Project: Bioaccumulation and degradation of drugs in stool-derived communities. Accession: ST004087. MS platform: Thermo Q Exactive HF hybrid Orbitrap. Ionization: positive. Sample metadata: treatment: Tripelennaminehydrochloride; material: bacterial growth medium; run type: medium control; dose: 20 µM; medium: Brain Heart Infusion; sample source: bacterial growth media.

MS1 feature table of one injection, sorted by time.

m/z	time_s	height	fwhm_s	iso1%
194.1176	25	1.0e6	2	-
215.1180	25	9.4e5	2	-
236.1281	25	8.6e5	3	-
251.1858	25	8.1e5	4	-
315.1914	25	7.9e5	2	-
184.0968	25	7.1e5	3	-
202.1227	25	6.8e5	13	-
194.0812	25	5.7e5	2	-
186.1489	25	5.3e5	3	-
206.0813	25	5.3e5	3	-
168.0656	25	5.1e5	3	-
196.0480	25	5.1e5	6	-
200.1645	25	5.1e5	3	-
242.1389	25	4.7e5	4	-
182.9980	25	4.1e5	8	-
162.0914	25	3.3e5	2	-
200.9958	26	4.3e6	12	-
166.1339	26	3.8e6	1	-
181.1335	26	3.6e6	2	-
116.1436	26	3.4e6	2	-
227.1752	26	3.3e6	1	-
181.9883	26	3.2e6	7	-
430.2006	26	3.2e6	2	-
110.5220	26	3.1e6	1	-
207.1857	26	3.1e6	1	-
128.5942	26	3.0e6	1	-
111.0205	26	2.9e6	6	-
119.0606	26	2.9e6	1	-
64.2953	26	2.9e6	1	-
359.8187	26	2.8e6	2	-
393.1218	26	2.5e6	2	-
213.1598	26	2.3e6	2	-
257.3329	26	2.2e6	1	-
354.1110	26	2.2e6	2	-
95.0607	26	2.1e6	1	-
368.1271	26	2.0e6	1	-
255.0362	26	2.0e6	1	-
274.2736	26	2.0e6	2	-
356.2544	26	1.8e6	2	-
64.2964	26	1.8e6	1	-
207.1129	26	1.8e6	2	-
170.1175	26	1.6e6	2	-
422.3473	26	1.5e6	1	-
242.2847	26	1.5e6	1	-
166.0975	26	1.5e6	3	-
195.1491	26	1.4e6	1	-
168.1020	26	1.4e6	7	-
130.1592	26	1.3e6	2	-
196.0969	26	1.3e6	8	-
112.0182	26	1.3e6	6	-
342.1813	26	1.2e6	2	-
230.1175	26	1.2e6	2	-
327.9186	26	1.2e6	3	-
219.1126	26	1.1e6	2	-
301.2119	26	1.1e6	2	-
166.1227	26	1.1e6	2	-
227.1540	26	1.1e6	1	-
253.1548	26	1.1e6	2	-
169.9773	26	1.1e6	7	-
223.1442	26	1.1e6	1	-
140.0706	26	1.0e6	3	-
350.1000	26	1.0e6	2	-
241.0971	26	1.0e6	2	-
317.2073	26	9.5e5	2	-
286.8920	26	8.9e5	2	-
160.0969	26	8.9e5	2	-
205.0171	26	8.8e5	1	-
407.8243	26	8.8e5	2	-
247.1442	26	8.7e5	2	-
136.0758	26	8.7e5	4	-
332.9114	26	8.6e5	2	-
201.1021	26	8.6e5	1	-
173.0921	26	8.4e5	2	-
271.2014	26	8.3e5	2	-
224.1281	26	7.9e5	2	-
208.0966	26	7.8e5	2	-
185.1075	26	7.7e5	2	-
169.1335	26	7.6e5	2	-
384.2130	26	7.5e5	2	-
83.0608	26	7.4e5	3	-
200.1070	26	7.1e5	1	-
122.0602	26	6.7e5	2	-
97.0651	26	6.6e5	2	-
361.0843	26	6.4e5	2	-
148.0758	26	6.3e5	3	-
116.1072	26	6.0e5	3	-
343.0583	26	5.6e5	2	-
223.1079	26	5.6e5	3	-
208.1335	26	5.4e5	3	-
154.1226	26	5.2e5	2	-
176.0706	26	5.0e5	2	-
163.0866	26	4.9e5	8	-
233.1287	26	4.9e5	3	-
189.1022	26	4.6e5	5	-
234.1603	26	4.6e5	3	-
205.0972	26	4.5e5	3	-
230.1752	26	4.4e5	4	-
449.8140	26	4.3e5	2	-
220.0968	26	4.2e5	4	-
263.1398	26	4.0e5	3	-
